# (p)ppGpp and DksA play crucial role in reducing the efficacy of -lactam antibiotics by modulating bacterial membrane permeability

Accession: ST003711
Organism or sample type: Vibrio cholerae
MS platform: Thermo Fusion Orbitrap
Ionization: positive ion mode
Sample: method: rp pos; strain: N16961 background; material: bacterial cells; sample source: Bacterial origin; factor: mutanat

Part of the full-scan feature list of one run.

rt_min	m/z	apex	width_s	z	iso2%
13.56	279.2724	4.4e3	39	-	-
13.56	195.1002	3.9e3	16	-	-
13.59	129.0546	6.0e3	18	-	-
13.59	158.1257	3.3e3	12	-	-
13.59	97.0285	3.1e3	11	-	-
13.62	152.9693	4.6e3	27	-	-
13.62	90.9478	4.1e3	9	-	-
13.62	112.0839	3.3e3	27	-	-
13.65	165.0910	2.5e4	43	-	-
13.65	104.0344	4.8e3	50	-	-
13.65	131.1068	4.2e3	16	-	-
13.65	428.3819	4.1e3	21	-	-
13.68	133.9600	3.2e3	20	-	-
13.71	153.0543	2.5e3	14	-	-
13.80	217.1588	4.0e3	28	-	-
13.80	219.2107	3.0e3	14	-	-
